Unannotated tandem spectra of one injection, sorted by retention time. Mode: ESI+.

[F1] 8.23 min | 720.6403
720.6469 / 999 | 605.5496 / 919 | 100.1140 / 422 | 184.0743 / 414 | 59.0630 / 191 | 579.5170 / 151 | 718.3365 / 76 | 579.5363 / 49 | 577.4973 / 48 | 703.5753 / 48 | 265.2524 / 39 | 83.0882 / 38 | 60.0698 / 38 | 703.5075 / 32 | 660.4838 / 31 | 603.6284 / 30 | 320.1964 / 29

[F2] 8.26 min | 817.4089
184.0736 / 999 | 185.0765 / 293 | 815.0266 / 94 | 125.0003 / 45 | 655.6378 / 36 | 186.0781 / 33

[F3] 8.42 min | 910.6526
910.6574 / 999 | 492.3710 / 430 | 850.6409 / 149 | 552.3925 / 40 | 432.3498 / 39 | 612.4119 / 28

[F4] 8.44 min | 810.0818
421.3678 / 999 | 419.3553 / 738 | 669.6110 / 736 | 792.6778 / 544 | 630.6186 / 439 | 390.2781 / 435 | 392.2938 / 315 | 791.6681 / 248 | 544.3695 / 176 | 751.5292 / 161 | 629.6187 / 147 | 264.2677 / 107 | 632.6200 / 105 | 792.6356 / 94 | 520.4458 / 76 | 423.3839 / 69 | 395.3562 / 50 | 184.0665 / 45

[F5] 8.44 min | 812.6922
794.6782 / 999 | 632.6272 / 807 | 614.6177 / 374 | 264.2679 / 220 | 812.6887 / 170 | 650.6390 / 156 | 616.6352 / 118 | 602.6207 / 102 | 282.2791 / 83 | 796.5297 / 76 | 252.2688 / 63 | 368.3881 / 49 | 796.9594 / 45 | 796.7491 / 44 | 795.8689 / 41 | 796.2891 / 39 | 792.1372 / 37

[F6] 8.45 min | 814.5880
796.6869 / 999 | 634.6381 / 499 | 633.6359 / 207 | 616.6285 / 168 | 264.2691 / 156 | 265.2727 / 146 | 184.0740 / 101 | 632.6314 / 92 | 652.6491 / 81 | 795.6871 / 74 | 615.6258 / 63 | 266.2762 / 56 | 794.6813 / 36 | 614.6196 / 35

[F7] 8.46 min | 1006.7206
1006.7178 / 999 | 794.6810 / 433 | 195.0362 / 279 | 812.6945 / 187 | 632.6307 / 157 | 614.6237 / 44 | 264.2699 / 27 | 116.9682 / 15 | 650.6356 / 14

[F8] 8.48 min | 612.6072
577.5117 / 999 | 612.6038 / 470 | 313.2714 / 398 | 264.2682 / 373 | 339.2881 / 288 | 341.3051 / 153 | 594.5958 / 126 | 579.5228 / 100 | 579.5446 / 100 | 339.3047 / 38

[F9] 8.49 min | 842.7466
824.6917 / 999 | 184.0728 / 546 | 662.6407 / 463 | 644.6301 / 407 | 264.2685 / 137 | 632.6297 / 81 | 185.0755 / 59 | 680.6542 / 56 | 646.6456 / 55 | 839.9665 / 47

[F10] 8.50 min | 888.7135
830.6596 / 999 | 888.7045 / 328 | 184.0724 / 106 | 703.6590 / 67

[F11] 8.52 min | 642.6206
607.5528 / 999 | 341.2989 / 376 | 342.3072 / 322 | 340.2914 / 321 | 343.3102 / 220 | 339.2882 / 170 | 625.5644 / 92 | 606.5505 / 42 | 605.5471 / 31

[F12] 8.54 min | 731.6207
340.2897 / 999 | 339.2878 / 919 | 392.2899 / 588 | 590.5549 / 528 | 393.2933 / 403 | 184.0717 / 386 | 463.3047 / 106 | 462.2970 / 83 | 713.5664 / 82 | 589.5653 / 76 | 59.0623 / 70 | 307.2989 / 56 | 295.3202 / 55 | 308.2984 / 48 | 341.2934 / 36 | 466.3201 / 30

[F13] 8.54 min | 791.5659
195.0344 / 999 | 606.5496 / 835 | 184.0728 / 584 | 791.5552 / 353 | 185.0759 / 148 | 594.5847 / 132 | 733.5546 / 111 | 612.5957 / 102 | 186.0752 / 62 | 593.5789 / 59 | 605.5528 / 53 | 369.3275 / 51 | 353.2894 / 47 | 370.3332 / 39 | 116.9658 / 36 | 672.6381 / 35 | 650.6099 / 32

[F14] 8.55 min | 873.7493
815.6966 / 999 | 694.6677 / 380 | 184.0725 / 339 | 856.7202 / 316 | 676.6574 / 191 | 688.6312 / 87 | 185.0756 / 58 | 653.6601 / 52 | 635.6436 / 47 | 186.0766 / 38

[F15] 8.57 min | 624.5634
589.5529 / 999 | 339.2892 / 996 | 607.5630 / 675 | 340.2923 / 201 | 341.2959 / 135 | 606.6071 / 102 | 606.5485 / 99 | 342.3098 / 31 | 265.2549 / 31

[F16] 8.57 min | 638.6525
603.5338 / 999 | 638.6469 / 767 | 337.2700 / 350 | 339.2892 / 325 | 341.3033 / 233 | 59.0642 / 147 | 620.6191 / 112 | 621.5262 / 99 | 605.5386 / 78 | 365.3088 / 41 | 135.1135 / 31

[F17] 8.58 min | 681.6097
576.5032 / 999 | 408.3169 / 548 | 384.3174 / 382 | 407.3124 / 371 | 410.3329 / 234 | 383.3148 / 199 | 382.3027 / 169 | 409.3290 / 142 | 575.4968 / 137 | 381.2969 / 133 | 263.2341 / 43

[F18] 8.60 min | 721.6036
721.5975 / 999 | 606.5522 / 206 | 661.5100 / 158 | 59.0629 / 118 | 321.2092 / 58 | 661.4824 / 56 | 377.2326 / 29 | 606.5157 / 18 | 605.5359 / 18 | 184.0815 / 13 | 283.2759 / 12 | 323.2188 / 11 | 184.0691 / 10 | 321.2207 / 9

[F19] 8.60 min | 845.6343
184.0737 / 999 | 185.0763 / 352 | 842.9661 / 238 | 125.0008 / 87 | 184.9635 / 61 | 581.4331 / 51 | 86.0984 / 35 | 580.4298 / 31 | 662.6112 / 31

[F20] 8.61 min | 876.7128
818.6544 / 999 | 691.6395 / 411 | 845.6783 / 152 | 184.0727 / 134 | 735.6151 / 57 | 690.6439 / 55 | 504.3423 / 51 | 689.6451 / 33 | 603.5248 / 31

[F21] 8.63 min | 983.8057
966.7798 / 999 | 282.2794 / 420 | 587.5339 / 321 | 308.2946 / 299 | 561.5211 / 184 | 700.5211 / 108 | 280.2635 / 105 | 983.8116 / 97 | 789.6181 / 77 | 589.5552 / 65 | 698.5054 / 34 | 726.5383 / 31

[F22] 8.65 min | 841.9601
184.0734 / 999 | 679.6747 / 327 | 661.6620 / 202 | 838.6786 / 131 | 837.6781 / 98 | 839.6902 / 85 | 816.6939 / 69 | 678.6723 / 58 | 815.6947 / 51 | 823.6967 / 49 | 817.7145 / 48 | 660.6619 / 37

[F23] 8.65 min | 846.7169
184.0737 / 999 | 185.0766 / 487 | 186.0779 / 207 | 843.9653 / 148 | 661.6071 / 100 | 125.0005 / 49 | 788.6119 / 41

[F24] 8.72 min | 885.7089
885.7155 / 999 | 688.6306 / 686 | 825.5837 / 280 | 423.3810 / 221 | 706.6398 / 219 | 424.3854 / 214 | 339.2880 / 179 | 786.6370 / 129 | 340.2931 / 120 | 687.6274 / 111 | 867.7305 / 51 | 705.6350 / 45 | 395.3484 / 43 | 827.6699 / 38 | 809.7036 / 35 | 184.0736 / 33 | 451.4140 / 32 | 452.4214 / 32

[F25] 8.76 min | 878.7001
878.6987 / 999 | 844.6739 / 157 | 845.6787 / 139 | 184.0735 / 65 | 737.6434 / 46 | 820.6628 / 38 | 870.6913 / 37 | 819.5839 / 11 | 695.5989 / 9 | 846.6792 / 7 | 693.6555 / 7 | 819.6564 / 5

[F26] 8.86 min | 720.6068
720.6081 / 999 | 601.5144 / 330 | 421.3299 / 287 | 423.3452 / 286 | 605.5463 / 98 | 703.6035 / 65 | 407.3117 / 41 | 615.5303 / 41 | 647.5530 / 26 | 342.3077 / 25 | 621.6345 / 25 | 263.2361 / 24 | 685.6077 / 21 | 587.4976 / 21 | 184.0707 / 18 | 341.3035 / 16 | 419.3396 / 14 | 435.3432 / 13

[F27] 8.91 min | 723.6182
663.5193 / 999 | 323.2253 / 674 | 723.6187 / 439 | 59.0626 / 147 | 341.2373 / 89 | 379.2553 / 85 | 607.4935 / 51 | 397.2623 / 45 | 706.5054 / 43

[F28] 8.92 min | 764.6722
764.6660 / 999 | 747.5628 / 224 | 100.1133 / 191 | 339.2889 / 164 | 310.3094 / 135 | 340.2912 / 131 | 184.0725 / 124 | 311.3155 / 106 | 623.4962 / 55 | 309.2990 / 30 | 623.5300 / 29 | 186.0811 / 27 | 746.5631 / 24 | 634.5708 / 19 | 55.0562 / 16 | 706.5390 / 15 | 393.3105 / 15 | 140.0672 / 14

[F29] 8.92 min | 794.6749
794.6821 / 999 | 493.3869 / 334 | 495.4020 / 239 | 605.5479 / 232 | 521.4163 / 25 | 467.3710 / 24 | 264.2660 / 18 | 777.6534 / 14 | 734.5160 / 14 | 653.5387 / 13 | 341.3028 / 11 | 614.6369 / 10

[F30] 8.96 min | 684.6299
579.5214 / 999 | 59.0630 / 760 | 410.3296 / 618 | 411.3351 / 512 | 384.3164 / 377 | 385.3191 / 287 | 409.3263 / 285 | 383.3143 / 252 | 578.5175 / 213 | 607.5641 / 194 | 577.5134 / 71 | 551.4825 / 49 | 60.0653 / 49 | 667.5796 / 39 | 412.3459 / 37

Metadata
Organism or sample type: Mus musculus
Run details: method: QTOF positive mode; genotype: db/+ heterozygote; material: sciatic nerve; time: 36 weeks of age; treatment: control diet; strain: BKS (C57BLKS/J)
Data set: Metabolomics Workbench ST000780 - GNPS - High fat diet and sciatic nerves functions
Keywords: Metabolomics Workbench, ST000780, MS analysis
